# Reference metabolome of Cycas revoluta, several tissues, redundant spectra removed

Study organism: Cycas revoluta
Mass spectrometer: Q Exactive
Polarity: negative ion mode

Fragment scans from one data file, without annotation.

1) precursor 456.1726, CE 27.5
up to 10%: 59.0139. over 40%: 61.9883.

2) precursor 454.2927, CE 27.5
over 40%: 61.9883.

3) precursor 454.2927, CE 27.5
over 40%: 61.9883.

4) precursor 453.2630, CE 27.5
over 40%: 255.4747, 193.2871, 124.5733, 82.2751, 76.0619, 72.6538, 72.4530, 69.4176, 66.4711.

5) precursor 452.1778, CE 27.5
up to 10%: 59.0139. over 40%: 61.9883.

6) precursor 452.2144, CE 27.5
up to 10%: 121.0297, 59.0140. over 40%: 61.9884.

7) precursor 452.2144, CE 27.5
up to 10%: 59.0139. over 40%: 61.9883.

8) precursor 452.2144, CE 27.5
up to 10%: 59.0138. over 40%: 61.9883.

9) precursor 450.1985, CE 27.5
up to 10%: 59.0138. over 40%: 61.9883.

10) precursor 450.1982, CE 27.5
up to 10%: 59.0139. over 40%: 61.9884.

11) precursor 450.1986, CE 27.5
up to 10%: 288.0602, 287.0566, 152.0072, 136.0485, 108.0173, 107.0139, 83.0140, 65.0033, 59.0138. 10 to 40%: 151.0037, 135.0452. over 40%: 61.9883.

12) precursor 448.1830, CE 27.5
up to 10%: 59.0139. over 40%: 61.9883.

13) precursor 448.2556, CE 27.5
up to 10%: 152.9960, 78.9590. over 40%: 61.9884.

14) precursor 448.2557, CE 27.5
up to 10%: 152.9957, 78.9590. over 40%: 61.9883.

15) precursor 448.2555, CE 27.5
over 40%: 61.9883.

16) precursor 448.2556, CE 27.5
up to 10%: 152.9958, 78.9591. over 40%: 61.9883.

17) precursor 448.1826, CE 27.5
up to 10%: 59.0138. over 40%: 61.9883.

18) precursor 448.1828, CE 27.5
up to 10%: 59.0139. over 40%: 61.9884.

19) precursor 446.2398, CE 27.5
over 40%: 61.9883.

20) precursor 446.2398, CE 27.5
up to 10%: 59.0139. over 40%: 61.9883.

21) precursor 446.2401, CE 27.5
up to 10%: 59.0138. over 40%: 61.9883.

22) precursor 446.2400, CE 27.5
up to 10%: 152.9958, 78.9590, 59.0139. over 40%: 61.9884.

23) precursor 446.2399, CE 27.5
up to 10%: 59.0139. over 40%: 61.9884.

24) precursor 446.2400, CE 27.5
up to 10%: 152.9962, 78.9590. over 40%: 61.9883.

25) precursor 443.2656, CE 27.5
up to 10%: 209.1184. over 40%: 59.0138.

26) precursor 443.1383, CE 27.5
up to 10%: 295.2276, 117.0195, 99.0089, 73.0295. 10 to 40%: 99.9258. over 40%: 116.9286.

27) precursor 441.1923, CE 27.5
up to 10%: 326.1162, 325.1085, 284.1054, 283.0982, 161.0602, 136.0528. 10 to 40%: 285.1135, 209.0819, 181.0871, 174.0177, 82.9543, 59.0139. over 40%: 344.1271, 313.1088.

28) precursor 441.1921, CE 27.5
up to 10%: 398.8711, 325.1108, 295.0990, 284.1062, 217.0040, 211.1341, 209.0826, 96.9599. 10 to 40%: 285.1137, 181.0871, 136.0529, 59.0139. over 40%: 344.1269, 313.1083.

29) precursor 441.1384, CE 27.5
up to 10%: 381.1038, 243.0364, 137.0607, 117.0047, 96.9600, 71.0140. 10 to 40%: 141.0170. over 40%: 59.0138.

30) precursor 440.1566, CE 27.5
over 40%: 61.9884.

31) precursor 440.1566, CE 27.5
up to 10%: 59.0139. over 40%: 61.9883.

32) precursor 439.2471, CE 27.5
up to 10%: 388.1701, 371.2587, 289.1791, 223.2061, 121.0290, 119.0503, 116.8442. 10 to 40%: 291.1944, 117.0346. over 40%: 439.2472, 145.0296.

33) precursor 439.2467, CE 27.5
up to 10%: 371.2617, 289.1785, 231.1363, 223.2066, 189.0817, 163.0398, 147.0452, 119.0502, 92.1087. 10 to 40%: 291.1946, 117.0347. over 40%: 439.2470, 145.0296.

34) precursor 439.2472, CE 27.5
over 40%: 439.2481, 255.2975, 96.9605, 73.9176, 61.9882, 59.0140.

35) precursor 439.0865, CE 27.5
up to 10%: 439.0873. 10 to 40%: 96.9602. over 40%: 96.9697, 78.9590.

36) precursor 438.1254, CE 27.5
up to 10%: 96.9601. over 40%: 61.9884.

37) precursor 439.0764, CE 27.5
up to 10%: 79.9576. 10 to 40%: 78.9590. over 40%: 96.9697, 96.9602.

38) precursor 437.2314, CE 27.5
over 40%: 305.8404, 298.3500, 211.1341, 175.2182, 167.0714, 132.9273, 59.0139.

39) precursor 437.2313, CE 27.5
10 to 40%: 437.2314, 307.3220, 277.7574, 216.0441, 196.0671, 121.0292, 59.0139, 58.9495. over 40%: 211.1337, 61.9883.

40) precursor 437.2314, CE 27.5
up to 10%: 202.0102, 114.9532. 10 to 40%: 300.1156, 149.0607, 59.0138. over 40%: 61.9884.

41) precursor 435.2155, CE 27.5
10 to 40%: 435.2177, 301.2025, 177.1697, 67.0159. over 40%: 61.9884, 59.0139.

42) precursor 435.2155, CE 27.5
over 40%: 152.9956, 145.9429, 61.9885, 59.0139.

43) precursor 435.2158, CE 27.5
over 40%: 435.2180, 209.7851, 209.1190, 164.0917, 151.0035, 88.9880, 75.0089, 61.9885, 59.0138.

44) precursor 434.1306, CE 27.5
up to 10%: 150.0331, 59.0138. over 40%: 61.9883.

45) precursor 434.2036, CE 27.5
up to 10%: 59.0138. over 40%: 61.9883.

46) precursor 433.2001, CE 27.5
10 to 40%: 156.0083, 133.0294, 132.0735, 117.0980, 77.0279, 59.0139. over 40%: 177.0191.

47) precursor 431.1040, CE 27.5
up to 10%: 89.0243. 10 to 40%: 60.9930. over 40%: 88.9880.

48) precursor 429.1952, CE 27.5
up to 10%: 429.1951, 255.2332, 221.0822, 172.9550, 132.9234, 116.9285, 116.9210, 100.9336, 99.9258. over 40%: 115.9208.

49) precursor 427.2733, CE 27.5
10 to 40%: 336.7993, 189.0563, 116.9292, 82.9542, 75.0436, 61.9884. over 40%: 427.2738, 59.0139.

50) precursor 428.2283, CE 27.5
up to 10%: 312.2267, 311.2224, 294.2158, 118.8996, 99.9259, 59.0139. over 40%: 61.9884.

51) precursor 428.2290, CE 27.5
up to 10%: 59.0138. over 40%: 61.9883.

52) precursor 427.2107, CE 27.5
up to 10%: 102.9197, 76.8713. 10 to 40%: 329.1394, 221.0266, 92.1012, 84.9513, 61.9883, 53.9554. over 40%: 427.2065, 59.0138.

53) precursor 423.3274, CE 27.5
over 40%: 423.3274, 205.1600.

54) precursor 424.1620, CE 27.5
over 40%: 61.9883.

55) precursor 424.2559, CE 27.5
up to 10%: 96.9600, 59.0140. over 40%: 61.9883.

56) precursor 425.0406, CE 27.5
up to 10%: 298.6957, 282.9499, 280.9496, 275.8551, 256.8256, 180.9478, 157.0349, 150.9436, 138.9370, 114.9439, 53.9634. 10 to 40%: 343.0385. over 40%: 201.0258, 59.0138.

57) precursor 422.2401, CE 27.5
over 40%: 61.9883.

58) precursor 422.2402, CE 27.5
up to 10%: 59.0139. over 40%: 61.9884.

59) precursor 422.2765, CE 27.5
up to 10%: 310.0438. over 40%: 61.9883.

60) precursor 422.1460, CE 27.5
over 40%: 61.9884.

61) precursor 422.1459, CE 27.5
up to 10%: 332.1480. over 40%: 61.9883.

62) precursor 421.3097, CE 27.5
over 40%: 330.7162, 291.0498, 223.3722, 158.8035, 92.6634, 89.6780, 85.5959, 76.5127, 69.5438.

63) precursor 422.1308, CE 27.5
up to 10%: 308.0738, 143.0462, 128.0350, 96.9599, 59.0139. over 40%: 61.9884.

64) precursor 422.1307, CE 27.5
up to 10%: 59.0138. over 40%: 61.9884.

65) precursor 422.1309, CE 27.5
up to 10%: 59.0138. over 40%: 61.9883.

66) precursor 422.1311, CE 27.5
up to 10%: 59.0140. over 40%: 61.9884.

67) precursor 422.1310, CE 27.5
up to 10%: 59.0138. over 40%: 61.9883.

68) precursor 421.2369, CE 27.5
10 to 40%: 374.8943, 245.8845, 244.7963, 233.1173, 221.2585, 219.1010, 160.1197, 78.0528, 61.9883, 59.0137. over 40%: 88.9883.

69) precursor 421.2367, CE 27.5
10 to 40%: 190.9468, 128.9945, 122.0328, 96.9602, 86.8714, 68.9653, 61.9885, 59.0139. over 40%: 403.2499, 233.1552, 121.0297.

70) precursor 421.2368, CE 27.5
10 to 40%: 403.8265, 356.4081, 285.0719, 162.8216, 153.1139, 84.1142, 68.9958. over 40%: 61.9885, 59.0139.

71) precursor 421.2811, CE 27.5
up to 10%: 135.0428, 61.9884. 10 to 40%: 287.2234. over 40%: 59.0138.

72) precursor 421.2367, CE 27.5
over 40%: 327.2592, 323.1864, 191.7693, 166.0593, 154.8335, 71.0058, 61.9884, 59.0140.

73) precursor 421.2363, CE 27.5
up to 10%: 80.9169. over 40%: 339.2332, 163.1129.

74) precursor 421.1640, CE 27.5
up to 10%: 265.7636, 219.7936, 213.9913, 150.0328, 131.0260, 59.0139. 10 to 40%: 209.0456. over 40%: 421.1638.

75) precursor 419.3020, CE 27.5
up to 10%: 285.2434. over 40%: 59.0139.

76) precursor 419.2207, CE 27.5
over 40%: 273.2360, 97.9488, 63.0646, 50.9626.

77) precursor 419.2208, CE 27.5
10 to 40%: 56.0235. over 40%: 416.8898, 61.9883, 59.0139.

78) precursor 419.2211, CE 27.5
10 to 40%: 387.8992, 383.1149, 358.9014, 358.2770, 285.0392, 152.8487, 121.0296, 74.8994. over 40%: 61.9884, 59.0138.

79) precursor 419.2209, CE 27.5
10 to 40%: 69.0002. over 40%: 332.0487, 144.0589, 72.9932, 59.0139.

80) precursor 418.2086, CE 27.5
over 40%: 61.9884.

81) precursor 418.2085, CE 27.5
over 40%: 61.9883.

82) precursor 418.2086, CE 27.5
up to 10%: 59.0139. over 40%: 61.9883.

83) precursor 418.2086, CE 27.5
over 40%: 61.9883.

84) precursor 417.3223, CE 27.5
over 40%: 59.0139.

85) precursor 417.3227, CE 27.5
over 40%: 59.0138.

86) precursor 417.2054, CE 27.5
10 to 40%: 325.9758, 209.9920, 92.1014, 73.0241, 61.9887. over 40%: 59.0141.

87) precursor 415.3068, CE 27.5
over 40%: 59.0138.

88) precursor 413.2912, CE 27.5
over 40%: 59.0138.

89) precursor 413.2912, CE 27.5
up to 10%: 271.2285. over 40%: 59.0138.

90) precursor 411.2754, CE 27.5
over 40%: 59.0138.

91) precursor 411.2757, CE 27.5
over 40%: 59.0139.
